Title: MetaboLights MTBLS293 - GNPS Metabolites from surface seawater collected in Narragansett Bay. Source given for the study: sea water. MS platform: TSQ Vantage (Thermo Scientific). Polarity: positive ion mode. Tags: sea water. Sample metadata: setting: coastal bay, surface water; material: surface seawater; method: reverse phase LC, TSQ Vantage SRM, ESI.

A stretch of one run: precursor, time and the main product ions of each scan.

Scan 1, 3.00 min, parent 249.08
120.0074(3%); 135.0516(3%); 159.9655(3%); 160.9471(2%); 171.1964(2%); 189.1284(4%); 191.0591(5%); 193.1105(32%); 203.0183(100%); 205.2558(6%); 206.9924(33%); 207.8582(19%); 209.0691(3%); 210.9325(4%); 212.9533(6%); 216.8440(18%); 219.2642(2%); 225.0134(4%); 231.0069(26%); 232.1427(8%); 233.1775(3%); 234.1127(2%)

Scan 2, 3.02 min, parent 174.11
85.9222(5%); 88.0319(3%); 116.0563(11%); 118.0611(3%); 127.8750(5%); 128.9539(3%); 129.9426(19%); 131.0920(11%); 131.9102(53%); 132.8420(61%); 141.1579(3%); 142.0766(8%); 145.9769(7%); 147.0368(4%); 149.8745(9%); 150.9139(4%); 152.9859(9%); 154.0084(3%); 155.9182(69%); 157.0178(100%); 159.1135(3%); 165.0582(9%)

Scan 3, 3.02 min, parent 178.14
87.9197(100%); 93.9615(1%); 98.0588(2%); 101.0393(1%); 105.1358(4%); 106.0860(3%); 108.1285(2%); 116.0262(19%); 132.0185(16%); 136.1333(6%); 136.9881(10%); 141.8698(5%); 148.9486(1%); 150.1266(8%); 153.0679(2%); 157.9984(17%); 160.0075(17%)

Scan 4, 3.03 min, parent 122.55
81.0250(74%); 88.0013(26%); 90.1187(5%); 94.9825(78%); 104.0617(100%); 105.0160(11%); 106.0195(21%)

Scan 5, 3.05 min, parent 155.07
59.0316(1%); 70.8899(2%); 73.0065(10%); 93.0047(2%); 95.1113(5%); 96.8742(4%); 97.9744(1%); 98.9684(3%); 108.9921(33%); 109.9856(5%); 110.9999(12%); 112.0304(6%); 112.9795(35%); 113.9013(26%); 119.0359(3%); 125.1357(1%); 126.0759(1%); 127.0247(5%); 131.1490(2%); 134.0475(13%); 136.9552(100%); 137.9161(7%)

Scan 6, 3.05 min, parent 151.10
62.9746(2%); 88.8881(100%); 106.9081(13%); 108.9472(1%); 109.9154(11%); 122.9731(1%); 129.8344(9%); 133.0103(60%); 133.9589(62%)

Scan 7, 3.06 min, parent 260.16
143.0253(1%); 171.1017(9%); 200.1405(1%); 214.1394(1%); 215.1440(1%); 218.9927(4%); 223.8312(20%); 225.0171(1%); 242.1407(100%); 243.0864(71%)

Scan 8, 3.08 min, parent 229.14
82.9860(6%); 104.9736(3%); 109.0429(3%); 111.0623(6%); 121.0426(3%); 128.9969(43%); 140.8186(7%); 146.8983(31%); 151.0356(4%); 155.0588(6%); 159.1492(3%); 161.1217(4%); 172.9286(3%); 179.1197(3%); 183.1353(4%); 187.0434(10%); 187.9769(12%); 193.1307(11%); 194.0913(5%); 201.0619(9%); 211.0409(100%); 212.2005(3%)

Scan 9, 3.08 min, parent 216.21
74.9514(6%); 112.0411(2%); 122.9786(9%); 127.0057(17%); 129.0988(8%); 132.0222(3%); 138.0334(2%); 141.0503(7%); 155.1147(3%); 156.0197(9%); 159.1153(2%); 165.9535(5%); 170.0636(21%); 170.9906(81%); 174.9674(99%); 184.0900(5%); 188.0345(5%); 189.0980(13%); 197.9770(100%); 198.9997(56%); 204.1483(9%); 206.9493(6%)

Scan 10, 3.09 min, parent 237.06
78.9195(7%); 119.8929(57%); 124.1179(9%); 138.1561(8%); 146.0551(14%); 153.0797(11%); 159.0437(18%); 171.0913(8%); 178.0700(11%); 179.1678(21%); 180.1321(40%); 187.0681(16%); 191.0880(10%); 194.2065(23%); 195.1603(34%); 195.8996(85%); 198.8883(14%); 212.0015(10%); 215.9864(7%); 219.0593(100%); 220.2062(18%); 227.9803(21%)

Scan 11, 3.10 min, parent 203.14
85.9806(2%); 115.9526(2%); 132.0020(100%); 149.9622(1%); 157.0422(47%); 158.0560(1%); 161.9742(2%); 175.0276(3%); 184.9944(30%); 186.0023(1%)

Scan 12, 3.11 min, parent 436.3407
149.1519(6%); 167.0863(3%); 242.9851(4%); 261.2831(1%); 306.1256(2%); 321.0882(3%); 323.8608(1%); 333.1287(6%); 333.7254(3%); 348.0424(2%); 353.0463(1%); 358.9394(6%); 380.6904(1%); 391.0301(23%); 392.1755(100%); 395.9179(2%); 399.9840(2%); 401.4074(2%); 419.1329(13%); 427.8076(4%); 429.0927(4%)

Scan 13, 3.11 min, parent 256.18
129.0891(3%); 130.1490(13%); 135.0795(2%); 149.0307(2%); 175.0809(17%); 178.1780(2%); 179.1086(3%); 185.0639(3%); 192.9882(50%); 194.0098(2%); 198.1433(4%); 199.2136(4%); 200.0943(5%); 209.8897(3%); 210.8877(3%); 214.0886(5%); 214.9639(13%); 220.0497(11%); 220.8823(5%); 238.0924(100%); 239.0855(7%); 241.1685(3%)

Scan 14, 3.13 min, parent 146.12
58.9390(5%); 71.9282(3%); 73.9771(7%); 83.9739(2%); 86.0958(3%); 87.9672(2%); 88.9564(3%); 90.1279(3%); 99.9278(23%); 101.9175(8%); 103.0759(9%); 103.9968(23%); 109.0668(4%); 110.8796(1%); 116.1123(2%); 116.9834(4%); 118.8557(9%); 123.0306(4%); 127.9566(100%); 128.9182(33%); 133.8998(6%); 136.9686(52%)

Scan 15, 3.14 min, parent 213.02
81.0516(9%); 88.0401(11%); 97.1037(5%); 106.9774(4%); 134.9511(5%); 149.0034(7%); 153.1647(4%); 155.0222(9%); 157.1226(5%); 161.1006(10%); 163.1128(21%); 168.9757(17%); 170.0229(6%); 171.0767(12%); 171.8910(14%); 177.1521(19%); 180.8693(8%); 184.8505(19%); 194.0748(7%); 195.0044(100%); 196.0670(10%); 203.2486(5%)

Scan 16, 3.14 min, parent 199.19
69.0032(3%); 70.0110(4%); 70.9744(3%); 71.8866(4%); 82.9678(7%); 84.0032(3%); 87.0167(3%); 92.9917(4%); 93.9481(4%); 95.0159(4%); 97.0196(9%); 106.9799(5%); 108.0024(7%); 111.0055(11%); 121.1312(3%); 121.9734(5%); 129.0497(6%); 157.0465(6%); 157.9539(100%); 163.0597(8%); 181.0090(32%); 182.2278(5%)

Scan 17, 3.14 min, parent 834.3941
291.1809(7%); 315.2249(5%); 327.0229(19%); 356.2501(8%); 373.4091(7%); 391.1551(9%); 408.1406(6%); 426.0294(33%); 442.7692(7%); 495.2818(12%); 531.4564(7%); 559.4536(8%); 560.3004(9%); 577.3228(14%); 687.4990(6%); 786.4964(26%); 795.7570(6%); 798.7988(12%); 804.4978(18%); 816.0164(29%); 816.5505(100%); 817.3456(14%)

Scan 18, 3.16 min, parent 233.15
73.8854(12%); 85.9499(2%); 132.0509(19%); 187.0324(55%); 197.0210(1%); 215.0771(100%); 216.0585(1%)

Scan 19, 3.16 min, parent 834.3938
287.2465(5%); 297.0311(6%); 308.9839(4%); 325.0873(7%); 327.2332(14%); 367.9845(5%); 426.4395(7%); 427.1512(22%); 454.0967(4%); 473.2836(6%); 479.1501(5%); 512.9878(7%); 514.0795(5%); 560.3879(5%); 769.2963(5%); 787.4415(12%); 793.0363(9%); 799.2039(9%); 804.4441(13%); 805.1543(13%); 817.4131(100%); 818.3908(28%)

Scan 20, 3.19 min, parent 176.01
68.9684(3%); 71.0268(2%); 71.8832(2%); 76.9931(5%); 88.0939(8%); 88.9159(6%); 96.0027(3%); 101.9917(12%); 118.1454(14%); 119.1193(3%); 123.9899(26%); 130.1078(16%); 131.0437(6%); 132.8798(57%); 134.0082(8%); 143.8348(2%); 144.9483(11%); 148.0191(13%); 155.0678(38%); 157.9569(100%); 159.1080(29%); 167.0560(5%)

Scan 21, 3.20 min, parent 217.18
73.0527(25%); 111.0315(6%); 126.9969(51%); 129.0645(10%); 132.9521(3%); 135.0913(6%); 142.9603(6%); 145.0231(13%); 147.1757(4%); 151.0167(4%); 154.8784(38%); 157.1172(8%); 161.0472(9%); 170.8883(63%); 172.1217(9%); 172.9660(61%); 173.9058(3%); 175.0845(11%); 175.9363(47%); 185.1200(3%); 198.9987(100%); 200.0228(8%)

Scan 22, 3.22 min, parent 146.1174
68.9917(8%); 72.0641(5%); 73.0758(17%); 76.9132(11%); 84.9887(11%); 86.0101(5%); 87.9583(33%); 89.9192(7%); 100.8597(50%); 102.0648(29%); 103.0181(22%); 104.0002(9%); 104.9705(8%); 106.0120(46%); 108.8694(6%); 110.9047(5%); 114.9538(73%); 125.9659(30%); 128.9551(80%); 129.9548(100%); 135.0395(29%); 135.9531(17%)

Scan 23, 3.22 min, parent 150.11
88.0076(2%); 105.8706(3%); 131.8891(15%); 132.9432(100%); 138.1720(8%)

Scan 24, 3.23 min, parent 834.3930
242.1480(23%); 310.1189(9%); 327.9947(63%); 329.1025(36%); 342.1553(39%); 359.0090(16%); 384.2039(10%); 427.2985(10%); 478.9956(15%); 496.2521(12%); 507.2037(18%); 525.2227(21%); 707.7680(19%); 735.0723(47%); 788.3805(35%); 799.4609(16%); 800.3902(21%); 804.2852(13%); 817.4522(21%); 817.9944(49%); 818.6061(100%); 819.4686(53%)

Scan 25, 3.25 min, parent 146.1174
73.9172(7%); 89.0000(2%); 91.0000(3%); 101.9951(38%); 102.9967(22%); 104.0627(18%); 104.9261(28%); 111.9653(5%); 115.0000(1%); 121.1469(34%); 126.9863(17%); 129.8503(100%); 138.9986(18%)

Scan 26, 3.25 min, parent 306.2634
107.9520(1%); 144.9774(11%); 174.9899(13%); 196.0831(1%); 204.0937(2%); 208.0781(1%); 209.8295(4%); 216.0511(4%); 216.9091(6%); 233.0652(1%); 253.1504(8%); 259.8795(5%); 262.2455(2%); 265.2426(2%); 269.7341(17%); 270.8495(2%); 279.1279(2%); 285.1774(14%); 288.2064(22%); 288.9411(100%); 291.0739(4%); 297.2010(2%)

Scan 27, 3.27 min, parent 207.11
108.9595(3%); 127.0761(3%); 130.9371(12%); 144.9760(6%); 147.1156(6%); 148.1528(6%); 149.0209(3%); 150.9591(4%); 161.0798(6%); 164.9626(25%); 166.1615(3%); 166.8904(3%); 171.0866(11%); 172.1366(4%); 179.0175(9%); 179.9726(3%); 182.7836(3%); 185.9881(8%); 186.9005(3%); 188.9526(100%); 190.0209(16%); 192.1582(4%)

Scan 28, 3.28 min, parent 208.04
63.9477(3%); 74.0389(2%); 79.8810(2%); 98.0425(3%); 100.0231(2%); 122.0343(2%); 125.0374(4%); 130.9503(2%); 136.9173(4%); 139.9297(5%); 145.1933(2%); 148.9556(17%); 149.9127(3%); 163.0343(1%); 166.9135(100%); 172.8822(2%); 179.9660(8%); 180.8782(2%); 186.9227(11%); 190.1339(51%); 190.9913(31%); 199.1321(15%)

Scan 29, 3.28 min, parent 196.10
83.9513(2%); 89.9190(1%); 90.9538(1%); 94.9862(3%); 97.1018(1%); 114.1400(1%); 119.1234(5%); 126.0615(2%); 134.9547(3%); 136.0807(3%); 138.0814(3%); 150.1806(4%); 151.0772(4%); 153.9650(2%); 154.9374(100%); 161.0136(19%); 167.1014(2%); 167.8999(3%); 178.2043(7%); 179.0312(14%); 183.7983(2%); 191.7691(2%)

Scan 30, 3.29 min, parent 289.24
102.0523(12%); 103.8646(5%); 117.0940(8%); 144.9918(28%); 156.1261(3%); 157.0412(8%); 163.1281(3%); 167.2001(3%); 196.8625(4%); 216.9153(12%); 226.8142(8%); 227.8542(8%); 243.2971(3%); 244.1285(18%); 245.0833(2%); 247.0147(10%); 247.8568(61%); 253.1502(30%); 254.0275(5%); 256.0400(6%); 271.0610(100%); 272.0329(8%)

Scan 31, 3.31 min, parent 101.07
54.9315(9%); 55.9007(6%); 58.9322(23%); 59.8885(90%); 71.9526(3%); 73.0561(8%); 74.0533(14%); 82.8759(100%); 83.9726(9%); 89.1216(3%)

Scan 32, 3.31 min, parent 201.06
69.9836(5%); 81.1015(7%); 95.0048(7%); 100.8661(6%); 102.0942(6%); 106.9895(7%); 110.9202(17%); 113.8466(10%); 119.0915(7%); 128.9671(58%); 137.1440(5%); 141.0792(7%); 144.9569(6%); 147.0626(7%); 151.1470(7%); 154.9094(84%); 156.1968(18%); 158.9445(17%); 159.9658(54%); 164.9950(5%); 168.9973(9%); 183.0455(100%)

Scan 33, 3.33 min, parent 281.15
118.8370(2%); 136.0735(54%); 152.0884(2%); 162.8697(1%); 164.8184(4%); 168.1391(2%); 181.9747(100%); 191.2438(2%); 195.2225(2%); 195.7839(1%); 211.0464(2%); 235.0416(21%); 236.0210(4%); 239.0188(2%); 240.0183(17%); 245.1962(8%); 246.1777(4%); 263.0542(16%); 264.0151(29%); 264.8038(5%); 271.0571(3%)

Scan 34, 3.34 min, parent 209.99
64.0575(8%); 84.0060(3%); 107.0315(4%); 127.1537(5%); 135.9814(3%); 138.1443(2%); 149.0381(3%); 153.1201(9%); 162.9108(3%); 164.0894(4%); 165.1583(9%); 165.8148(5%); 168.8140(66%); 173.8909(6%); 182.0280(15%); 183.1490(12%); 186.9868(8%); 190.8031(3%); 192.0424(100%); 193.1013(62%); 194.2272(23%); 194.9063(5%)

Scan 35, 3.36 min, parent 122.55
80.9093(9%); 90.0416(13%); 92.9535(1%); 94.1312(2%); 95.1216(3%); 100.9636(3%); 103.9210(72%); 105.0333(100%)

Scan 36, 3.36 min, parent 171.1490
72.0265(2%); 72.9658(2%); 85.9773(2%); 88.0572(2%); 88.9239(30%); 90.0340(14%); 95.9686(1%); 103.9536(1%); 115.9715(7%); 125.8988(100%); 127.0134(2%); 129.0066(1%); 130.1085(10%); 131.0248(2%); 144.1808(3%); 145.0478(5%); 154.0251(13%); 155.0148(12%)

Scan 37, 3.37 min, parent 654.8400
213.2127(10%); 329.9693(77%); 331.3061(29%); 348.1585(15%); 410.2990(45%); 489.3273(40%); 509.1667(6%); 522.2500(3%); 556.3392(19%); 563.5708(27%); 565.0223(63%); 611.2843(20%); 619.2038(100%); 636.2050(51%); 637.1845(86%)

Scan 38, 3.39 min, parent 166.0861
109.0103(1%); 109.9370(1%); 110.9790(5%); 112.0990(9%); 119.9631(17%); 121.0566(4%); 121.9924(22%); 122.9378(1%); 125.8582(10%); 126.8651(17%); 141.0141(4%); 149.8808(27%); 151.0116(100%)

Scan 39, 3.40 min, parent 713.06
386.9469(11%); 469.0000(4%); 488.3200(30%); 594.5019(29%); 656.9507(29%); 704.0095(100%)

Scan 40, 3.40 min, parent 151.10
63.0547(2%); 88.8774(100%); 104.8968(1%); 107.0197(16%); 108.9750(5%); 109.8713(36%); 110.9033(2%); 123.0827(4%); 127.8492(1%); 129.8943(27%); 132.9599(76%); 134.0800(7%)

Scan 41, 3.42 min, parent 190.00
71.0434(3%); 106.1435(7%); 111.0000(3%); 127.9444(6%); 132.9176(9%); 134.0334(8%); 143.9223(17%); 144.9175(21%); 146.1062(13%); 147.0054(5%); 147.9760(23%); 149.0020(100%); 150.1155(4%); 154.8015(21%); 161.1094(9%); 163.0981(7%); 166.9458(21%); 168.9363(38%); 170.8896(24%); 172.0797(59%); 172.9842(86%); 181.2087(8%)

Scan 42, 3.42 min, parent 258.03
155.0020(2%); 157.0061(1%); 172.9205(3%); 197.0912(2%); 198.0350(5%); 200.8677(2%); 211.1486(2%); 211.8442(100%); 213.2566(3%); 216.0279(2%); 217.0311(25%); 220.0996(2%); 226.9360(1%); 230.0221(4%); 239.0238(3%); 240.2117(12%); 241.0638(6%); 245.8659(1%); 248.1014(2%)

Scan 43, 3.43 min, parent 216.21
83.9544(3%); 98.9944(3%); 119.1566(3%); 128.9515(3%); 129.9196(8%); 134.0764(5%); 139.0624(4%); 153.8948(5%); 156.0901(5%); 160.0990(6%); 169.9021(7%); 171.2157(42%); 171.9548(3%); 173.9784(10%); 174.8466(100%); 178.1544(3%); 180.2335(4%); 188.0035(5%); 189.1193(4%); 197.0960(5%); 197.9600(21%); 198.8546(51%)

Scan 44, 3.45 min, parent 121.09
88.8942(54%); 102.9937(100%)

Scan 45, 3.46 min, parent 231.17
69.0009(1%); 85.9262(100%); 109.0040(2%); 118.0214(2%); 127.0791(2%); 145.1744(2%); 146.9891(2%); 158.9093(1%); 170.9809(2%); 185.1444(19%); 187.0357(1%); 189.9666(7%); 192.8483(1%); 195.1449(1%); 199.0476(2%); 203.1012(2%); 209.1818(2%); 213.1705(20%); 214.2713(4%); 216.8457(2%)

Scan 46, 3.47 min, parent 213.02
80.8960(3%); 87.9919(19%); 95.0115(6%); 111.1449(7%); 121.0928(6%); 127.1312(4%); 137.1599(6%); 138.9977(9%); 140.9935(5%); 149.1484(6%); 151.9947(4%); 156.9465(15%); 163.1127(12%); 166.8054(100%); 167.8819(5%); 170.0921(13%); 171.0637(6%); 171.8528(36%); 177.1124(26%); 192.1013(3%); 194.1454(9%); 194.9983(76%)

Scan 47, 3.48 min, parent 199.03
66.8849(18%); 71.9803(19%); 79.0196(22%); 80.9546(42%); 82.9552(96%); 83.9500(15%); 85.9904(29%); 92.9487(51%); 94.9905(45%); 96.9578(89%); 99.8787(32%); 106.9667(55%); 110.9096(54%); 113.9305(34%); 120.9968(60%); 124.9261(27%); 128.0928(33%); 139.1340(14%); 157.9747(100%); 163.1000(27%); 180.2095(15%); 181.0533(43%)

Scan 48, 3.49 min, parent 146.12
70.0330(6%); 72.9123(21%); 84.0251(3%); 85.0476(6%); 86.1115(14%); 86.8914(6%); 88.1161(6%); 100.0014(32%); 101.1042(23%); 101.9362(9%); 102.9830(7%); 104.0170(13%); 114.1222(16%); 116.0287(4%); 117.8726(10%); 119.0523(15%); 124.9704(27%); 127.8931(88%); 128.9728(100%); 137.0229(59%)

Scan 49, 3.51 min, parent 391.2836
148.9631(95%); 149.9827(78%); 152.1967(13%); 166.9462(77%); 168.0466(52%); 169.1239(15%); 260.2313(22%); 262.7309(22%); 279.0130(28%); 280.1151(16%); 281.1532(20%); 288.0625(19%); 331.2463(12%); 347.0680(55%); 349.0861(12%); 351.7510(43%); 354.1143(48%); 357.1412(46%); 373.0738(35%); 374.7030(40%); 375.4105(100%); 376.1667(12%)

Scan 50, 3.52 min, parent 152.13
62.9650(1%); 80.9620(2%); 89.8988(27%); 96.0331(16%); 106.9663(6%); 107.9393(32%); 109.0112(9%); 109.9805(6%); 111.9557(4%); 124.0537(16%); 125.1452(9%); 131.0671(21%); 134.0624(58%); 134.9651(100%)

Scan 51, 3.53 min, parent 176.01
77.0790(3%); 88.9496(9%); 89.9997(2%); 116.0662(2%); 130.0825(31%); 131.0594(9%); 131.9448(1%); 134.0713(12%); 134.8495(19%); 144.1884(4%); 145.0284(2%); 145.8882(13%); 147.8814(4%); 154.9777(23%); 157.9467(100%); 159.0573(10%); 163.9965(10%)

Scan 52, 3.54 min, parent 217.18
72.8937(20%); 74.9509(4%); 98.9652(10%); 110.9482(26%); 126.9598(12%); 129.0434(3%); 141.1784(3%); 145.1081(8%); 153.1112(11%); 154.9931(54%); 156.9793(6%); 158.9078(6%); 170.9178(48%); 172.1099(13%); 172.9640(65%); 174.0650(21%); 174.9573(16%); 175.8993(49%); 185.0022(18%); 199.0292(100%); 200.0650(17%); 203.2272(10%)

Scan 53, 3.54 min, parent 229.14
83.0233(3%); 86.0467(2%); 100.9832(3%); 111.0974(2%); 116.0789(5%); 123.1670(2%); 128.9100(31%); 141.1325(4%); 143.1395(2%); 146.8839(42%); 151.1013(5%); 155.0781(3%); 183.0679(4%); 184.0701(2%); 184.9423(2%); 188.0226(10%); 192.9851(13%); 197.2123(1%); 210.9969(100%); 211.9766(4%); 217.1707(2%); 220.1328(2%)

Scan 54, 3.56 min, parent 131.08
69.9384(4%); 71.9247(2%); 74.0169(8%); 75.0658(6%); 84.9664(89%); 85.9525(14%); 86.9225(28%); 87.9122(9%); 89.0563(3%); 89.9036(90%); 95.9253(2%); 98.0875(1%); 101.0006(11%); 102.0559(9%); 102.9960(6%); 103.9131(5%); 109.9261(22%); 112.9405(87%); 113.9644(100%); 116.9050(2%)

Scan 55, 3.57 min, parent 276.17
84.9200(4%); 85.9116(9%); 131.9889(14%); 133.9633(2%); 144.9932(28%); 162.8448(4%); 188.9601(3%); 205.1655(2%); 212.9572(10%); 216.0413(2%); 230.2171(8%); 230.9729(4%); 233.9038(4%); 234.8887(100%); 240.9621(12%); 248.0424(3%); 252.9169(7%); 253.8013(9%); 254.8576(10%); 258.1879(30%); 259.0127(5%); 260.2740(12%)

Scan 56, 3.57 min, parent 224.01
83.0290(4%); 93.0245(5%); 121.0471(23%); 131.1485(6%); 135.0066(5%); 137.9512(4%); 145.0464(6%); 162.9822(3%); 164.2054(7%); 164.9917(78%); 166.9864(3%); 168.1055(8%); 176.9792(73%); 177.9460(100%); 183.0047(86%); 200.0935(6%); 200.7855(8%); 202.9824(5%); 205.2055(15%); 206.1537(35%); 207.0867(35%); 207.9528(17%)

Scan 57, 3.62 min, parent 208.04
107.1141(3%); 111.0557(2%); 114.9664(2%); 125.0320(4%); 125.8737(1%); 130.9464(1%); 133.0396(8%); 136.0446(2%); 137.0368(2%); 140.1666(3%); 148.0087(5%); 149.1248(9%); 152.1894(12%); 159.1204(2%); 163.1734(11%); 166.0281(3%); 166.8332(100%); 180.1092(11%); 180.9533(7%); 184.8892(29%); 189.9735(26%); 198.0013(2%)

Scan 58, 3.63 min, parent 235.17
100.9117(1%); 122.1588(1%); 122.9022(1%); 149.1197(1%); 153.1109(2%); 160.9588(2%); 162.9929(1%); 179.0656(100%); 189.0415(6%); 190.1527(2%); 190.9607(1%); 192.9834(16%); 193.9009(51%); 197.1818(2%); 198.8698(2%); 206.9963(8%); 211.8640(6%); 214.7976(3%); 216.9943(8%); 218.2169(2%); 220.8994(3%); 227.1943(4%)

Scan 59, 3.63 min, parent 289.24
107.0091(10%); 135.0872(14%); 145.0674(16%); 156.1706(7%); 215.1668(9%); 216.1196(7%); 221.0056(13%); 223.0324(8%); 224.9876(11%); 231.2475(14%); 233.2313(10%); 242.8363(61%); 243.8414(9%); 245.1424(43%); 247.9257(28%); 252.9723(25%); 260.3241(8%); 265.2517(6%); 271.1192(100%); 272.0054(70%); 277.2164(20%); 280.2554(27%)

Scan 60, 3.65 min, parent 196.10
81.0555(4%); 83.0160(4%); 92.8676(4%); 95.0009(4%); 96.9138(3%); 112.0464(2%); 113.9930(4%); 133.9466(3%); 134.8818(4%); 137.1605(5%); 139.1022(4%); 149.1303(3%); 150.0053(24%); 151.9880(4%); 154.1642(4%); 154.8388(100%); 161.0901(40%); 166.9942(4%); 168.0417(7%); 175.1019(4%); 178.0941(32%); 179.0836(26%)
